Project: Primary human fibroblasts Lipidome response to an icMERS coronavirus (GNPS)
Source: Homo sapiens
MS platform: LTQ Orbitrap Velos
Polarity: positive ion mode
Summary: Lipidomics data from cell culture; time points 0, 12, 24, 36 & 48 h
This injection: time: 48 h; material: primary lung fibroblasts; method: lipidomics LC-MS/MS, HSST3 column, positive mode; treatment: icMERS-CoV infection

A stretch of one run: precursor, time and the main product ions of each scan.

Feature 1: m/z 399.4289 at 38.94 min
111.058 5
128.979 13
199.052 16
225.164 2
231.229 8
255.156 72
255.947 2
267.199 3
273.187 18
299.168 100
300.223 3
311.292 5
325.249 3
339.169 4
341.056 2
353.391 6
363.212 3
381.334 42
382.341 7

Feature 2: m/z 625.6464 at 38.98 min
312.381 58
313.388 100
314.344 53
370.205 2
537.463 2
551.526 3
567.432 4
569.512 3
607.543 11
608.513 4

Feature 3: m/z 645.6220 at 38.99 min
106.894 48
133.086 70
205.847 35
287.728 39
314.195 37
371.176 38
390.736 36
415.990 39
427.657 39
436.301 41
455.271 36
474.785 38
510.289 33
533.382 100
598.508 90
618.913 37

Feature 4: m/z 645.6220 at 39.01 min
334.292 100
371.345 2
407.380 2
460.530 3
491.565 3
517.570 2
532.532 3
533.475 12
542.480 2
551.671 3
557.501 5
560.339 3
571.470 3
572.686 3
585.432 9
587.374 6
589.621 5
598.573 7
602.585 2
603.467 4
609.540 3
627.450 21
628.536 18
629.551 3
637.259 3

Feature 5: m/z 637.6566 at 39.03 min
312.343 16
313.237 2
326.357 100
525.263 2
577.456 3
579.446 4
581.309 46
582.318 10
619.520 9
620.412 5
628.984 5

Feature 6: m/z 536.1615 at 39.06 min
147.065 2
149.044 50
167.055 16
221.084 10
223.063 10
225.042 4
239.094 6
281.050 57
299.061 100
326.964 5
341.017 8
344.975 21
355.069 2
359.027 14
415.035 45
503.105 2

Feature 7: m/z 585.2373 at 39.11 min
211.177 19
340.040 11
371.356 5
525.408 2
527.499 2
566.895 11
568.154 100
568.900 3

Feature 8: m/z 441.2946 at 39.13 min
129.009 8
179.123 5
221.262 10
239.243 5
249.179 5
253.247 9
267.223 5
269.243 35
287.293 11
301.228 12
309.243 12
311.259 12
313.326 6
315.275 55
316.040 5
323.236 6
329.383 6
337.189 5
338.370 7
341.413 14
343.276 8
353.234 16
357.224 25
367.358 11
381.184 44
383.370 20
385.426 24
395.360 11
396.660 8
399.319 5
406.317 9
413.344 7
423.310 100
424.395 33

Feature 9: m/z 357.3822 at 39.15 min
101.113 5
115.085 31
133.101 13
137.127 5
165.145 4
187.163 6
197.156 4
200.164 8
209.059 7
211.237 5
225.050 14
227.190 13
237.106 4
241.179 4
243.233 4
245.232 79
246.039 4
257.321 6
269.250 25
273.177 11
283.248 31
295.235 4
297.303 21
298.071 20
309.285 5
310.367 5
311.329 19
313.327 8
319.663 8
321.176 15
323.240 4
325.276 6
339.227 100
340.185 42
342.343 5
348.722 8

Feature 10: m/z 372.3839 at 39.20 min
129.005 12
137.044 5
147.140 8
177.109 3
187.110 8
193.133 4
209.125 6
237.098 3
241.271 10
242.199 9
245.257 4
257.263 4
259.296 10
260.176 32
262.928 8
269.311 6
284.244 10
287.183 3
295.226 8
298.297 4
309.361 19
311.341 7
312.131 12
313.151 6
316.997 7
320.036 5
327.291 11
328.098 6
331.239 5
337.383 11
340.668 5
346.309 3
354.327 100
355.245 84
356.172 26
363.393 3

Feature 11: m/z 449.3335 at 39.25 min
109.129 5
135.111 2
147.054 3
148.069 4
151.119 3
165.214 12
179.110 2
181.125 3
183.168 12
193.246 3
237.219 3
275.335 3
277.197 4
281.246 3
291.184 6
293.362 2
307.276 3
309.232 3
321.149 3
337.274 3
348.428 3
349.348 3
361.350 3
375.337 4
387.428 3
389.423 12
391.326 10
393.116 7
403.473 6
405.226 4
413.450 11
417.506 4
419.487 5
431.397 100
432.340 13
433.242 8

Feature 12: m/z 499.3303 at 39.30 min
387.207 14
443.269 100
499.332 15

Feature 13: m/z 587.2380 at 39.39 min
181.188 3
211.211 18
212.200 3
275.190 2
339.884 5
341.082 7
342.085 11
373.415 3
381.387 3
399.429 2
416.943 3
439.293 2
454.376 2
455.307 2
457.384 6
477.349 2
493.507 2
499.513 5
500.488 2
501.291 3
502.287 3
511.521 5
513.512 6
521.451 2
527.525 14
529.547 8
531.499 3
542.686 2
543.622 4
545.410 4
551.735 7
552.554 3
568.509 11
569.667 64
570.321 100
579.142 2

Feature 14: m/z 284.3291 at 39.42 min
133.122 3
133.984 2
140.089 4
143.180 3
172.043 8
180.949 4
200.120 3
209.185 3
211.197 3
220.262 4
221.281 3
223.010 9
224.170 57
225.046 8
226.268 3
227.236 5
228.143 4
238.295 7
239.142 10
242.013 18
249.230 16
250.239 9
256.206 8
266.181 100
267.303 58

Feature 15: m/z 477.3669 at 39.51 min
123.034 4
137.135 3
165.157 3
209.179 2
239.202 2
249.312 3
255.198 3
285.286 3
291.267 3
296.187 3
307.197 4
308.755 3
333.401 2
351.359 3
357.378 4
381.458 2
383.389 5
390.440 3
391.368 2
393.004 4
403.386 10
417.389 9
418.384 5
419.419 9
421.180 9
431.461 6
432.783 4
441.534 7
442.375 5
445.262 7
446.346 3
458.366 6
459.481 100
460.461 59
461.319 3
469.276 6

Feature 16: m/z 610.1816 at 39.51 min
149.044 16
167.055 5
221.083 23
225.042 3
239.094 15
266.998 3
281.050 13
285.009 28
299.061 21
344.975 5
355.069 100
400.983 10
415.035 10
418.994 7

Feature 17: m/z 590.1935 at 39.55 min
265.277 2
379.273 2
445.163 2
449.456 2
457.719 2
463.696 2
474.479 3
485.507 5
502.434 3
526.517 3
529.529 4
530.607 3
531.670 4
532.680 7
543.617 3
544.563 3
545.989 2
546.748 3
553.624 4
554.475 5
555.557 5
571.692 16
572.622 35
573.501 100
574.562 2

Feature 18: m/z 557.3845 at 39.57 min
201.220 4
265.272 4
283.242 6
323.279 4
324.397 3
369.245 4
371.335 8
372.311 7
411.277 5
413.329 5
426.496 5
427.486 7
428.421 5
438.922 8
441.240 4
444.429 5
445.506 6
453.368 6
463.354 6
469.320 10
472.163 12
481.188 6
483.405 7
497.368 19
498.474 6
499.333 19
501.437 13
511.496 4
513.299 8
514.404 3
515.405 4
521.600 8
539.397 100
540.482 39
548.433 12
549.210 11

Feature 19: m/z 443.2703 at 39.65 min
95.085 1
255.121 1
316.160 1
324.324 2
331.145 2
358.148 1
387.207 21
443.268 100

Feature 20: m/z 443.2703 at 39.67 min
251.154 2
255.206 3
275.173 2
283.220 2
303.291 3
313.223 3
355.357 2
358.269 5
359.231 2
383.327 6
384.417 2
387.286 100
388.226 6
424.781 2
426.446 4

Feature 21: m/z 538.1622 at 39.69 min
123.116 12
147.065 5
149.044 94
150.043 12
151.041 26
167.055 27
168.055 5
169.051 8
221.083 10
223.066 9
225.044 7
227.039 4
239.094 6
241.091 4
281.050 48
282.051 22
283.047 53
299.061 85
300.061 42
301.058 100
322.914 7
326.963 3
328.961 8
343.014 9
344.975 17
345.975 13
346.973 45
357.067 4
359.027 6
360.027 5
360.840 4
361.025 20
415.037 4
416.033 5
417.033 32
419.850 15

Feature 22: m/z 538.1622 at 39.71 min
281.111 7
282.113 4
283.090 11
478.529 3
505.156 34
519.658 3
521.152 100
521.780 3

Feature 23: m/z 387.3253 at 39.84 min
135.062 3
159.142 2
173.072 12
191.186 2
197.161 3
201.095 100
201.885 5
217.274 6
219.143 14
239.145 2
243.182 18
255.118 4
269.315 5
283.290 3
303.253 3
313.255 3
327.154 10
329.382 6
331.256 28
332.241 4
337.283 2
351.293 3
352.349 33
369.319 38
370.334 63

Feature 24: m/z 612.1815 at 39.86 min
149.044 23
151.041 5
167.055 7
221.083 27
222.084 6
223.080 12
225.042 3
239.094 17
240.094 6
241.091 7
266.997 3
268.997 2
281.050 11
282.050 4
283.047 9
285.008 24
286.009 10
287.005 19
299.061 19
300.061 7
301.058 13
344.976 3
346.974 4
355.069 61
356.069 37
357.066 100
400.985 3
401.986 3
402.982 11
415.035 4
416.035 4
417.033 11
418.992 3
419.994 3
420.992 8
491.052 3

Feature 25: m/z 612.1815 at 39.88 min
221.081 4
222.108 2
223.110 3
281.091 3
283.132 4
355.039 58
356.083 40
357.060 100
357.933 3
371.109 2
372.154 2
373.161 4
527.335 2
552.551 2
554.183 2
579.273 10
593.464 4
594.503 9
595.382 14

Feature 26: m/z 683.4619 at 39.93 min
264.326 4
281.116 3
284.350 3
341.100 13
351.366 7
355.167 13
371.267 3
429.123 100
430.172 3
445.314 6
481.517 3
509.469 3
533.465 3
551.482 4
552.811 23
563.462 5
581.561 4
585.710 5
589.401 6
595.456 4
597.683 4
598.436 3
599.351 3
607.458 3
609.448 5
619.576 3
620.419 4
623.453 12
624.673 18
625.583 9
639.083 3
640.026 4
648.488 3
665.589 32
666.478 21
674.791 5

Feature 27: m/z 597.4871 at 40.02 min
203.238 4
255.280 3
267.202 4
269.301 8
285.314 4
311.297 67
313.299 100
314.073 4
323.319 5
337.227 4
351.260 4
361.326 3
365.222 8
375.125 4
387.353 3
407.430 4
411.276 4
425.373 4
457.435 4
465.400 3
467.382 5
492.806 5
511.297 4
513.516 6
521.444 6
523.503 8
536.640 4
537.453 11
539.484 16
541.416 13
542.468 5
553.510 5
561.605 3
562.594 5
579.495 44
580.482 30

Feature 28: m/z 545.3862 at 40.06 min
133.077 4
247.289 4
265.206 4
299.371 4
315.197 4
319.206 3
325.306 4
327.220 5
333.248 4
341.236 6
355.326 7
366.256 4
371.259 7
399.255 4
403.368 4
413.370 5
415.390 8
416.802 9
425.100 6
447.452 6
456.460 5
457.419 8
469.394 6
471.393 20
475.328 4
485.501 18
486.700 5
487.410 18
489.279 33
500.564 12
501.868 4
509.442 13
510.487 15
526.761 25
527.540 100
528.483 22

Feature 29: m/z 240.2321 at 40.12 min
100.110 30
100.932 2
138.106 3
141.021 14
143.112 3
150.182 2
152.198 3
154.081 4
155.111 2
156.068 4
164.181 16
168.124 3
169.190 4
180.120 10
181.152 100
182.189 7
184.148 3
194.223 2
198.170 5
206.230 7
207.248 3
212.141 4
222.260 24
223.275 18

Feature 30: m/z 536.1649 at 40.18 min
147.065 2
149.044 50
167.055 15
221.083 10
223.063 10
225.042 3
239.094 7
281.050 59
299.061 100
326.964 4
341.017 8
344.975 20
355.068 2
359.027 16
415.035 44
503.105 3

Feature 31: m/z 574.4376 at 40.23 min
219.189 7
319.316 14
323.338 7
337.303 6
372.311 8
427.398 8
443.247 6
446.314 7
461.499 16
464.067 9
471.438 6
487.520 45
489.272 23
501.539 6
511.173 6
511.778 7
514.278 12
515.434 23
516.541 22
518.569 20
521.458 10
523.532 8
528.383 8
530.477 10
531.511 7
537.792 23
538.779 14
539.609 21
541.024 6
542.734 16
544.971 9
555.661 26
556.527 100
557.429 53
565.728 10
568.715 7

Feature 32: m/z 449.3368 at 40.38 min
109.122 3
165.150 3
193.174 3
235.251 3
249.121 3
261.275 3
270.330 10
290.278 2
293.341 5
295.306 4
307.305 3
309.343 6
313.214 3
321.317 3
323.388 4
331.096 4
337.374 4
349.393 4
351.371 5
361.312 4
363.897 3
373.303 4
375.427 3
389.467 9
390.818 3
391.457 5
393.268 11
403.428 4
408.273 2
413.442 12
414.196 3
417.460 4
419.505 3
430.445 4
431.448 100
432.857 17

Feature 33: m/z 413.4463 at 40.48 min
95.085 3
101.059 4
109.101 2
111.044 7
129.055 6
171.005 14
189.015 24
301.140 100
302.143 6
325.163 3
366.370 4
395.329 3

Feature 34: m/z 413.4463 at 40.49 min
129.055 17
171.062 5
209.158 6
223.099 5
245.217 7
255.234 31
269.276 35
271.285 6
273.185 13
281.177 8
283.104 12
287.225 8
299.291 5
301.197 62
302.142 9
303.262 5
311.333 8
313.290 10
323.168 4
324.362 7
325.233 7
339.286 17
341.289 6
351.384 6
352.697 7
353.384 23
354.411 6
355.244 13
357.364 17
367.382 6
369.304 9
371.383 5
377.326 10
379.437 6
395.415 100
396.407 30

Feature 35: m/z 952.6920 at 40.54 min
227.170 66
255.178 100
287.133 2
387.416 2
487.478 3
515.571 3
531.450 3
934.922 7
935.872 20

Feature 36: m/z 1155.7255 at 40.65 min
373.140 9
481.453 9
507.599 17
508.374 13
522.959 18
563.847 9
657.459 24
765.056 15
769.524 34
820.741 16
833.395 27
835.836 34
864.743 13
881.543 16
889.797 59
912.818 12
925.331 9
963.714 9
968.483 17
998.080 9
1020.069 37
1036.873 25
1044.674 10
1055.998 14
1063.954 22
1065.783 13
1068.620 27
1081.927 30
1095.806 28
1112.355 22
1120.589 15
1122.080 47
1137.520 100
1139.257 38
1140.130 13
1148.084 56

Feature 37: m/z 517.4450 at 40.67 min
98.096 1
140.107 3
251.197 15
331.259 2
333.275 3
363.322 33
389.337 2
405.320 51
443.384 1
445.400 6
446.359 1
502.421 8
517.444 100

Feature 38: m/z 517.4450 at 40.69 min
363.350 17
405.346 100
406.235 3
445.429 4
499.459 3
502.481 12

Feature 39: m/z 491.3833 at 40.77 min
123.008 3
149.167 2
165.197 3
193.166 3
203.178 3
281.242 4
303.157 3
323.367 4
341.236 3
345.376 3
347.351 4
348.396 2
361.236 3
363.401 3
365.388 3
371.403 3
375.333 6
389.431 3
403.317 9
406.159 2
415.321 3
417.232 6
431.369 18
432.908 5
434.300 4
435.323 13
445.540 5
447.419 4
449.462 5
455.443 15
456.303 3
461.293 3
463.419 5
473.441 100
474.396 19
483.058 8

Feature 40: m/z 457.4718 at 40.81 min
163.109 7
179.132 10
197.200 8
269.157 12
281.289 10
283.211 14
307.057 11
308.120 8
309.372 13
313.224 10
325.268 15
357.254 14
369.452 11
370.355 9
372.247 10
373.184 36
383.413 19
384.367 11
397.296 32
398.275 11
399.379 34
400.449 13
401.263 47
402.327 21
411.487 27
413.353 8
416.471 8
421.329 9
422.316 13
425.362 16
427.488 10
429.473 11
438.777 22
439.412 100
440.382 43
441.348 10
